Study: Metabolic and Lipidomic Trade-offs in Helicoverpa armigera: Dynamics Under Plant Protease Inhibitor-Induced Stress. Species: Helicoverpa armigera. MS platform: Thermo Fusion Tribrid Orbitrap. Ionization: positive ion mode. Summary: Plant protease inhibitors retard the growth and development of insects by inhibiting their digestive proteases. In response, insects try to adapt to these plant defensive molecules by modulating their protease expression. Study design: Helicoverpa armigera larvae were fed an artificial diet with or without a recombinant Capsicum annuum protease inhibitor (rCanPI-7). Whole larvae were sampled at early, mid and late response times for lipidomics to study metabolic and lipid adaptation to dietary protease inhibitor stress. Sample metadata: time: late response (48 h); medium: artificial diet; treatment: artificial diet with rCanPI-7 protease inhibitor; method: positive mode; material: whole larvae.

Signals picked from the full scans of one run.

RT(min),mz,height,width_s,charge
10.14,858.521,9.5e4,19,-
10.14,654.558,7.8e4,11,-
10.14,517.461,5.3e4,7,-
10.14,299.294,4.5e4,7,-
10.17,279.232,7.3e5,39,-
10.17,624.520,6.6e5,37,1
10.17,297.242,4.4e5,22,1
10.17,861.549,3.7e5,15,1
10.17,883.531,3.5e5,13,1
10.17,791.483,1.8e5,15,-
10.17,623.463,1.8e5,13,-
10.17,617.455,1.4e5,17,-
10.17,565.483,1.4e5,19,-
10.17,462.361,1.2e5,17,-
10.17,353.269,1.1e5,17,-
10.17,557.455,7.5e4,19,-
10.17,341.305,5.7e4,11,-
10.17,385.351,5.6e4,9,-
10.20,790.560,9.4e5,15,1
10.20,696.541,7.6e5,17,1
10.20,799.534,6.8e5,15,1
10.20,629.476,6.2e5,19,1
10.20,607.494,5.1e5,21,1
10.20,337.274,1.1e5,21,-
10.20,745.548,1.0e5,11,-
10.20,807.526,9.5e4,11,-
10.20,905.513,9.4e4,11,-
10.20,747.602,9.4e4,11,-
10.20,770.534,8.0e4,11,-
10.20,588.499,7.7e4,7,-
10.20,603.460,6.9e4,11,-
10.20,832.508,6.3e4,7,-
10.20,540.463,5.7e4,17,-
10.20,621.529,5.0e4,7,-
10.23,705.527,5.5e5,24,-
10.23,671.465,4.6e5,17,1
10.23,736.534,3.0e5,13,1
10.23,623.536,2.4e5,15,-
10.23,429.373,2.4e5,17,1
10.23,693.569,1.5e5,15,-
10.23,624.555,1.4e5,13,-
10.23,787.560,1.2e5,9,-
10.23,640.552,1.1e5,13,-
10.23,771.539,9.1e4,13,-
10.23,516.477,7.8e4,15,-
10.23,645.450,7.8e4,13,-
10.23,872.566,6.6e4,7,-
10.23,830.493,6.4e4,9,-
10.26,657.509,7.6e5,19,1
10.26,739.536,7.3e5,17,1
10.26,820.508,3.8e5,8,1
10.26,722.513,3.7e5,9,1
10.26,564.536,2.1e5,19,1
10.26,773.533,1.8e5,13,-
10.26,339.345,1.6e5,24,-
10.26,406.329,1.6e5,17,-
10.26,778.031,1.2e5,8,-
10.26,775.566,1.0e5,19,-
10.26,628.500,9.1e4,19,-
10.26,339.289,8.1e4,19,-
10.26,698.499,7.6e4,7,-
10.26,716.552,5.2e4,15,-
10.29,790.537,5.4e5,15,-
10.29,613.481,3.9e5,9,-
10.29,614.484,3.2e5,9,-
10.29,603.486,2.7e5,17,-
10.29,612.520,2.1e5,13,-
10.29,605.476,1.9e5,17,1
10.29,796.550,1.5e5,9,1
10.29,808.511,1.5e5,13,1
10.29,768.495,1.5e5,8,-
10.29,617.476,1.4e5,13,-
10.29,582.508,1.3e5,15,-
10.29,723.542,1.1e5,13,-
10.33,647.513,1.1e6,14,-
10.33,785.589,2.8e5,11,-
10.33,654.568,2.6e5,9,-
10.33,681.496,2.5e5,6,-
10.33,758.472,2.3e5,11,1
10.33,795.515,1.8e5,13,-
10.33,573.449,1.8e5,9,-
10.33,311.258,1.8e5,6,-
10.33,423.420,9.6e4,9,-
10.33,490.426,7.2e4,11,-
10.36,608.525,1.1e6,11,-
10.36,591.499,8.9e5,7,-
10.36,743.569,7.9e5,7,-
10.36,784.488,7.7e5,11,-
10.36,490.462,7.6e5,11,-
10.36,714.544,5.8e5,6,-
10.36,600.520,4.7e5,7,-
10.36,713.545,4.6e5,15,-
10.36,569.497,3.2e5,6,-
10.39,551.467,9.1e5,19,-
10.50,584.561,1.1e6,21,1
10.50,568.494,9.1e5,35,-
10.50,203.086,4.4e5,10,-
10.53,790.118,6.1e5,12,-
10.56,782.662,1.0e6,22,-
10.56,782.672,9.0e5,14,-
10.56,826.605,7.5e5,26,-
10.56,777.111,6.6e5,8,-
10.59,724.543,5.1e5,17,-
10.61,1186.349,8.0e5,15,-
10.61,597.529,6.4e5,17,-
10.61,1172.337,5.9e5,10,-
10.64,710.557,4.2e5,9,-
10.67,784.519,3.1e5,14,-
10.70,603.535,5.7e5,19,-
10.73,1185.847,9.4e5,26,-
10.73,1182.827,7.2e5,12,1
10.73,203.086,3.4e5,10,-
10.73,806.060,3.1e5,10,-
10.76,673.529,8.1e5,14,1
10.76,577.519,6.2e5,10,1
10.79,635.525,6.1e5,10,-
10.79,369.352,5.0e5,10,-
10.79,579.499,3.7e5,15,-
10.79,569.497,3.3e5,9,-
10.81,683.511,1.1e6,12,1
10.81,612.593,1.0e6,12,1
10.81,747.563,9.7e5,14,-
10.81,864.567,9.6e5,17,-
10.81,801.548,9.2e5,10,-
10.81,723.540,9.2e5,17,-
10.81,492.478,9.0e5,12,-
10.81,700.572,8.3e5,10,-
10.81,574.481,8.1e5,5,-
10.81,749.531,6.8e5,15,-
10.81,617.515,6.7e5,17,-
10.81,532.470,5.9e5,7,-
10.81,748.528,5.0e5,10,-
10.81,698.513,4.7e5,7,-
10.81,504.478,4.7e5,10,-
10.81,631.491,4.1e5,7,-
10.81,591.499,4.1e5,16,-
10.81,691.540,3.7e5,9,-
10.81,516.478,3.2e5,9,-
10.81,562.518,3.0e5,7,-
10.81,277.216,2.7e5,21,-
10.84,721.587,8.1e5,9,-
10.84,540.558,7.8e5,12,-
10.84,599.465,5.5e5,9,-
10.84,598.541,5.1e5,17,-
10.84,827.612,5.0e5,19,-
10.84,603.496,4.5e5,14,-
10.84,692.579,3.9e5,10,-
10.84,578.486,3.1e5,10,-
10.87,540.561,7.9e5,12,-
10.87,581.514,6.8e5,28,-
10.87,760.487,5.1e5,9,-
10.87,608.525,4.7e5,24,-
10.87,549.488,1.7e5,16,-
10.90,716.493,1.1e6,10,1
10.90,693.578,3.6e5,12,-
10.90,580.494,3.5e5,14,-
10.93,804.612,9.1e5,10,1
10.93,750.544,6.2e5,7,-
10.93,427.251,5.7e5,10,-
10.93,587.344,3.9e5,9,-
10.93,786.602,3.5e5,14,-
10.93,722.587,2.5e5,10,-
10.93,567.499,2.3e5,9,-
10.96,593.514,7.7e5,15,-
10.96,604.370,3.4e5,9,-
10.96,293.211,1.5e5,12,-
10.99,703.546,1.0e6,7,-
10.99,610.541,7.4e5,10,1
10.99,602.523,4.0e5,7,-
10.99,607.392,2.9e5,7,-
11.02,663.545,5.4e5,14,-
11.02,556.530,2.8e5,7,-
11.05,754.536,4.1e5,14,-
11.07,752.413,1.0e6,17,-
11.07,202.078,9.1e5,20,-
11.07,753.403,5.5e5,7,-
11.10,764.805,1.1e6,14,-
11.10,758.507,9.6e5,19,-
11.10,704.523,6.3e5,19,-
11.16,748.595,5.5e5,14,-
11.16,740.546,5.2e5,7,-
11.16,789.600,5.2e5,22,-
11.19,758.645,7.6e5,15,-
11.22,548.504,8.6e5,14,1
11.22,424.451,5.2e5,8,-
11.22,763.584,4.5e5,20,-
11.22,554.515,4.4e5,17,-
11.24,705.556,1.0e6,13,1
11.24,778.110,1.0e6,10,-
11.24,708.577,5.9e5,17,-
11.24,792.158,5.4e5,10,-
11.24,779.098,5.4e5,10,-
11.27,1161.351,7.3e5,19,2
11.27,784.689,6.1e5,15,-
11.27,822.541,5.1e5,27,-
11.30,1172.843,5.4e5,14,-
11.30,882.608,5.4e5,22,-
11.33,784.480,6.2e5,10,-
11.33,784.678,5.8e5,14,-
11.33,745.602,2.9e5,15,-
